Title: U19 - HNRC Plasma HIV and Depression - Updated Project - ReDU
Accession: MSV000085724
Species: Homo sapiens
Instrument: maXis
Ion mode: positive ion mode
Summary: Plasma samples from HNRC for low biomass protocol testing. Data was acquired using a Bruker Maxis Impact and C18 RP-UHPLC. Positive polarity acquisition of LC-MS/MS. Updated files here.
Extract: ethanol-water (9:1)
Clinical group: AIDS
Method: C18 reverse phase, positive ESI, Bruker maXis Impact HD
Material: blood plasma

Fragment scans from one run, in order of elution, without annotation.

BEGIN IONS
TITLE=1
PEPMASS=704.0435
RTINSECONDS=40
84.082 4
602.030 15
644.009 100
645.015 14
685.973 5
END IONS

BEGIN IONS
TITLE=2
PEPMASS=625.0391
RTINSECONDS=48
393.972 3
455.988 2
475.995 3
477.991 5
540.007 12
558.017 3
622.029 100
623.032 20
END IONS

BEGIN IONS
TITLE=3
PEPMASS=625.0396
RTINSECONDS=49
393.971 3
455.988 2
475.995 2
477.990 5
540.007 12
558.017 3
622.028 100
623.032 20
END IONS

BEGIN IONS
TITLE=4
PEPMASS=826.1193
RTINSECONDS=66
188.071 30
189.074 2
205.098 14
206.098 4
621.957 3
622.028 100
623.035 7
END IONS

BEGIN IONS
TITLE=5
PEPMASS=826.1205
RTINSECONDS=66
146.060 5
188.071 42
189.076 3
205.098 21
622.028 100
623.034 13
624.052 2
END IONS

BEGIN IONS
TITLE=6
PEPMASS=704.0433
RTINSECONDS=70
582.017 6
602.031 10
622.031 6
644.013 100
645.014 18
END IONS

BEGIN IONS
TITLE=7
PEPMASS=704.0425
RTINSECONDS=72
582.017 6
602.023 11
622.030 9
644.011 100
645.007 16
685.974 5
END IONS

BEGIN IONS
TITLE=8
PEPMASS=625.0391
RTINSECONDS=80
393.972 3
455.989 3
475.995 2
477.990 4
540.007 12
558.018 4
622.029 100
623.031 20
END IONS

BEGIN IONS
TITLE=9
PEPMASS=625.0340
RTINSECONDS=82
393.972 3
455.988 2
475.995 3
477.990 5
540.006 11
558.017 4
622.029 100
623.032 19
END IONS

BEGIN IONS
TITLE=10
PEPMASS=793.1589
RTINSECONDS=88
137.096 4
154.123 18
155.125 5
172.134 100
173.137 16
174.143 3
644.015 5
658.865 3
END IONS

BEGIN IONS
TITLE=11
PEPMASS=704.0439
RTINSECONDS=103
602.009 15
644.013 100
645.010 25
646.021 5
END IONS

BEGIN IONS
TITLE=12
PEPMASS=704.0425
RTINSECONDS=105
84.081 10
84.961 6
602.033 10
622.028 6
644.007 100
645.011 26
646.020 5
685.967 5
END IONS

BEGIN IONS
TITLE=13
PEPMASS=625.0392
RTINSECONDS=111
393.971 3
455.989 2
475.994 3
477.990 5
540.006 12
558.017 4
622.029 100
623.031 19
END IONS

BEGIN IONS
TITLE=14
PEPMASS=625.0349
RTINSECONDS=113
393.971 3
455.988 2
475.995 3
477.990 4
540.006 12
558.017 4
622.029 100
623.031 19
END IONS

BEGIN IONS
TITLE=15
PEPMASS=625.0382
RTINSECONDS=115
393.971 2
475.992 3
477.990 4
540.007 10
558.017 4
622.028 100
623.031 19
END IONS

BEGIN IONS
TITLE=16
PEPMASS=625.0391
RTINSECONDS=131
393.972 2
455.987 2
475.995 2
477.990 4
540.007 12
558.017 4
622.029 100
623.032 19
END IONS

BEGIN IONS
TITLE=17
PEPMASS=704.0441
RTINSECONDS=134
84.080 5
518.018 5
602.019 14
644.007 100
645.020 14
END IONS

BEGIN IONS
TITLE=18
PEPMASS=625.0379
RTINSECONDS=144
393.972 3
475.994 3
477.989 4
540.006 12
558.016 4
622.029 100
623.031 18
END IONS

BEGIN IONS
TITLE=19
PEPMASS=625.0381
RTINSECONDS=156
393.972 3
455.989 2
475.995 3
477.990 5
540.006 12
558.017 4
622.028 100
623.031 19
END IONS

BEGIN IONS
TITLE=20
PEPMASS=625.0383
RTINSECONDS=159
393.973 3
455.987 2
475.995 2
477.989 4
540.007 12
558.018 4
622.029 100
623.032 19
END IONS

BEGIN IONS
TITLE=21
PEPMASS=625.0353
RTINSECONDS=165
393.972 3
455.989 3
475.995 3
477.989 4
540.006 12
558.018 4
622.029 100
623.032 19
END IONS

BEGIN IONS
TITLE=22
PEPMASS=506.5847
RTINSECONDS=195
86.095 4
110.071 65
111.072 3
138.067 9
143.117 3
171.111 5
178.135 24
179.139 3
203.141 5
206.128 5
223.156 100
224.158 6
234.125 3
251.151 75
252.154 3
284.198 3
290.162 21
308.170 18
393.263 9
421.254 11
492.297 5
END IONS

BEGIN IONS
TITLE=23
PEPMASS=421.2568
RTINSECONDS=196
110.071 100
111.072 6
136.077 3
138.067 15
166.061 3
171.115 3
178.134 35
179.137 8
206.127 3
223.156 62
224.160 9
233.139 3
245.138 5
251.151 86
252.154 13
262.168 6
290.162 80
291.165 15
308.172 35
309.175 8
393.259 11
394.262 3
END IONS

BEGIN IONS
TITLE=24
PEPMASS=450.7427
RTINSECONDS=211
70.066 3
86.097 10
101.070 5
142.123 3
143.121 4
185.093 5
187.145 100
188.149 11
189.122 3
199.109 9
215.139 8
225.170 3
226.121 5
227.106 6
229.120 3
251.116 5
269.126 4
286.165 7
328.200 5
345.228 9
366.176 8
383.206 10
END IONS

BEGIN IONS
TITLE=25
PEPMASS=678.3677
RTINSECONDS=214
86.095 5
158.095 5
173.129 100
174.132 10
175.119 9
186.090 6
201.125 39
240.135 13
258.146 12
304.160 5
327.164 13
329.182 6
339.205 9
345.178 9
432.220 6
440.249 6
458.260 7
511.286 8
622.029 5
625.321 6
642.356 38
643.360 16
END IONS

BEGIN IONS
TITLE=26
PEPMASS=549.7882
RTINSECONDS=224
110.071 100
158.093 7
159.093 25
160.096 5
165.079 5
169.077 9
175.119 18
195.086 4
217.079 7
246.107 5
251.134 8
270.108 7
271.178 15
296.152 27
306.119 6
317.132 5
324.145 26
325.155 8
341.188 5
357.140 10
403.159 5
549.787 24
END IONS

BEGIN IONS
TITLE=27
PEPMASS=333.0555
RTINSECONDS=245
161.097 2
165.070 11
180.082 62
181.085 6
182.097 12
183.103 3
192.084 7
208.076 100
209.082 48
210.091 30
211.096 6
235.064 2
236.071 54
237.075 5
252.089 4
253.096 10
288.037 3
END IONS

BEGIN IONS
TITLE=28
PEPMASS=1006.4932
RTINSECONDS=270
86.097 11
110.070 9
155.083 9
263.139 38
264.142 9
310.142 9
367.236 20
395.230 20
400.201 11
409.210 10
464.218 12
563.276 13
678.317 8
731.839 15
732.343 16
732.840 9
808.880 52
809.380 67
809.879 29
810.379 10
874.920 9
1006.489 100
END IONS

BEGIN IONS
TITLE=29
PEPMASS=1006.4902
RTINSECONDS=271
86.096 19
110.072 13
155.083 12
263.139 56
264.141 9
367.237 29
395.231 23
400.198 9
409.207 7
464.216 17
563.279 12
600.782 7
677.812 10
678.317 8
731.841 25
732.342 17
733.348 7
808.875 49
809.378 59
809.880 25
810.384 10
1006.492 100
END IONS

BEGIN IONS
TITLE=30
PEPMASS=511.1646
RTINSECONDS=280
175.044 11
176.044 2
193.054 13
211.064 6
267.094 4
275.060 52
276.062 9
281.076 3
293.070 100
294.074 14
311.081 27
312.083 3
313.083 2
511.166 2
END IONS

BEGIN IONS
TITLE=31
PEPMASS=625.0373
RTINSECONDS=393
393.971 2
455.989 2
475.993 3
477.991 5
540.007 12
558.017 4
622.029 100
623.032 19
END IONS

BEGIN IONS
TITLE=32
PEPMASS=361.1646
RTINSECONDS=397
70.994 3
91.054 2
98.006 46
117.070 5
120.081 3
129.070 2
140.053 100
141.056 8
142.049 4
171.095 16
172.099 2
197.075 33
198.077 2
250.160 19
251.163 4
268.150 9
285.198 2
END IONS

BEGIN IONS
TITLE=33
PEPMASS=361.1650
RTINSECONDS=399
91.053 6
98.005 58
100.004 3
105.069 2
117.069 6
120.082 4
138.037 10
140.053 100
141.057 7
142.051 3
169.078 4
171.094 15
172.096 2
195.060 2
197.074 31
198.076 3
250.159 18
251.166 2
268.147 4
268.167 5
285.197 3
347.159 2
END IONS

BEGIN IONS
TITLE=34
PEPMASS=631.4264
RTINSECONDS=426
189.094 4
317.128 4
317.181 42
318.184 5
335.189 97
336.194 30
353.146 4
353.200 100
354.204 21
END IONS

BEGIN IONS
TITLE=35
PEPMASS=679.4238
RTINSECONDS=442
341.180 100
342.182 23
343.190 13
344.206 7
359.190 82
360.200 10
361.212 27
365.212 5
377.203 19
379.217 14
622.033 15
END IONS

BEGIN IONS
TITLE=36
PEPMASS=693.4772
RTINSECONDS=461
221.139 2
693.476 100
END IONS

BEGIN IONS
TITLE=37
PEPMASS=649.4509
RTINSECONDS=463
649.451 100
END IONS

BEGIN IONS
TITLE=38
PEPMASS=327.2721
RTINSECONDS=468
77.004 31
109.103 21
175.080 24
184.204 23
186.223 100
187.228 46
327.275 22
END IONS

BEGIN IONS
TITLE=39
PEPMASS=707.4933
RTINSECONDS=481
707.492 100
END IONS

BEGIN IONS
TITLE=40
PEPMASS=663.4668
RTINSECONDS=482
133.086 1
663.464 100
END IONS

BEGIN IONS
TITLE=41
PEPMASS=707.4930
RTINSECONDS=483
643.998 1
707.492 100
END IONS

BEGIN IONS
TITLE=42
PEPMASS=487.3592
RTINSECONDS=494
209.074 4
485.109 16
487.360 100
END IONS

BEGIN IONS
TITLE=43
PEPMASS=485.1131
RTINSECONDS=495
123.081 4
223.062 7
225.058 6
297.218 5
485.112 100
END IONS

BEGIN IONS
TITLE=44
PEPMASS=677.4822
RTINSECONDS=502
109.100 2
677.480 100
END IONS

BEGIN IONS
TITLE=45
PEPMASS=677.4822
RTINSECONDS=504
677.363 2
677.482 100
END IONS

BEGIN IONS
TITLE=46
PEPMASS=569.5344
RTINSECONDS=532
113.079 3
117.072 3
123.040 3
239.089 3
317.254 3
331.305 3
513.293 5
535.339 5
551.521 11
552.527 6
553.519 3
569.536 100
END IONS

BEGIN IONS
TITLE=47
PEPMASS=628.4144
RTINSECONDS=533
171.018 4
331.217 6
341.156 5
513.289 4
625.042 8
628.408 100
END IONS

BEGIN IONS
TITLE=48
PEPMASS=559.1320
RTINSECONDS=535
80.947 2
82.940 2
95.086 2
184.892 3
223.066 5
225.043 3
225.064 3
287.012 5
299.067 3
300.063 4
301.058 4
356.068 2
357.065 8
358.068 4
559.132 100
END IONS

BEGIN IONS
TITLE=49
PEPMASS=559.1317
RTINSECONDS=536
80.947 1
167.060 2
223.063 6
224.063 2
225.061 4
226.055 2
227.042 3
283.052 2
285.011 3
286.011 2
287.015 2
288.011 2
299.068 2
300.062 2
301.061 4
302.061 2
339.247 1
355.069 2
356.076 4
357.070 9
358.071 2
559.132 100
END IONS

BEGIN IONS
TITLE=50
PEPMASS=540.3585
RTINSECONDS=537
91.056 6
97.100 5
207.033 8
223.064 23
225.042 15
226.041 5
256.260 7
267.001 6
268.980 7
281.052 9
285.010 24
286.012 8
287.010 13
299.064 25
300.062 11
355.070 42
356.073 20
357.069 12
371.106 5
377.213 5
505.424 5
540.357 100
END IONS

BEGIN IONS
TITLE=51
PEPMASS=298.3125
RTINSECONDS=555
95.089 5
102.091 16
116.109 6
298.312 100
END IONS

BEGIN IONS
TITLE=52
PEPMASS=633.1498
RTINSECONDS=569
167.054 3
223.064 8
225.058 4
226.043 2
268.993 2
281.058 2
285.012 8
287.006 6
299.066 4
300.060 2
301.061 5
343.014 2
355.071 6
356.072 10
357.068 14
358.066 2
359.026 3
359.064 2
360.028 2
361.028 6
372.103 2
633.149 100
END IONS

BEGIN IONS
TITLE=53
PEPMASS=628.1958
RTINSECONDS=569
73.046 10
167.055 8
223.064 60
224.065 15
225.044 22
226.047 6
266.999 18
281.053 16
285.011 40
286.011 11
297.084 9
299.064 45
300.065 14
341.021 9
355.071 100
356.072 41
357.069 24
359.031 19
360.033 9
371.099 22
372.104 7
373.094 7
END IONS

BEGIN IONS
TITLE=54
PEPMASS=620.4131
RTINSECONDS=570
125.991 5
289.943 7
290.929 4
291.940 3
331.955 9
333.955 3
351.963 8
353.956 4
393.973 18
395.967 3
413.979 11
415.973 14
455.989 18
457.985 6
475.995 20
477.991 37
478.985 3
540.006 100
541.010 11
558.018 29
617.473 4
620.411 8
END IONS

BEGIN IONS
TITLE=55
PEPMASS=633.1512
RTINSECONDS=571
91.058 2
223.065 8
224.064 4
225.061 7
268.997 3
283.048 2
285.011 5
286.010 4
287.009 6
299.066 5
300.063 4
301.060 6
302.064 2
355.070 10
356.072 7
357.070 14
358.069 5
360.025 2
361.030 3
371.102 2
373.100 3
633.151 100
END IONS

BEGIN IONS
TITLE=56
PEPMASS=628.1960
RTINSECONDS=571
73.047 6
149.044 6
167.056 7
223.064 60
224.064 8
225.046 24
267.002 7
281.051 15
285.010 40
286.012 8
297.085 9
299.062 47
300.064 17
301.062 10
355.070 100
356.070 32
357.067 15
359.029 24
360.028 7
371.103 19
372.104 7
373.094 10
END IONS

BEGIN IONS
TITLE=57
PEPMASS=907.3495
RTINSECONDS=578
125.131 2
515.192 2
907.349 100
END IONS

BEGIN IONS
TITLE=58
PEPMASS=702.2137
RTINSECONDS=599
167.056 8
223.064 50
224.063 11
225.045 18
281.051 17
285.011 35
297.081 12
299.065 46
300.062 16
301.060 16
341.020 16
342.018 8
355.071 100
356.072 28
357.072 22
359.030 48
361.027 9
371.102 33
373.089 11
429.090 21
430.084 9
445.120 8
END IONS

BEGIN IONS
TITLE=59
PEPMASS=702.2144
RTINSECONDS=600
149.046 10
167.055 12
223.064 40
224.065 9
225.044 17
267.002 10
281.054 15
285.012 30
286.010 12
297.084 9
299.062 44
300.067 14
341.016 14
355.071 100
356.072 38
357.069 21
359.028 40
360.030 12
361.027 12
371.101 28
429.089 29
430.089 13
END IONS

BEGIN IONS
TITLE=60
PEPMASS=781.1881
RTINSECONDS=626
149.046 4
223.065 10
225.053 5
281.053 5
285.010 4
286.011 5
299.062 9
300.060 4
301.066 5
355.070 15
356.071 12
357.070 15
358.066 5
359.032 6
361.030 7
371.097 5
372.113 4
373.101 6
429.095 7
430.088 4
431.088 7
781.187 100
END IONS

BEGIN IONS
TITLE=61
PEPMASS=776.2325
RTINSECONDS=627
149.047 10
167.056 7
223.065 28
225.046 10
267.001 7
281.052 16
285.011 21
297.083 8
299.062 39
300.063 13
341.018 14
355.071 100
356.071 29
357.068 23
359.029 36
360.031 10
361.029 9
371.102 31
372.102 14
429.089 21
430.091 12
445.120 9
END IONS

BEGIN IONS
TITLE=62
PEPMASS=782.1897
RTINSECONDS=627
190.902 4
223.066 3
224.066 3
225.065 5
285.010 3
286.012 3
287.014 3
299.062 5
300.062 5
301.078 3
341.024 3
355.075 6
356.075 7
357.070 14
358.069 6
359.028 4
359.066 4
361.031 3
372.102 3
373.099 4
374.102 3
782.189 100
END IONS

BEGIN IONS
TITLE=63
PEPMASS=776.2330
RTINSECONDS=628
149.044 8
167.056 7
223.064 38
225.043 8
281.053 17
285.010 23
297.081 9
299.063 48
300.066 9
341.017 12
355.072 100
356.072 42
357.068 17
358.071 7
359.029 38
360.032 13
361.026 8
371.102 39
372.100 12
373.099 9
429.090 19
430.089 9
END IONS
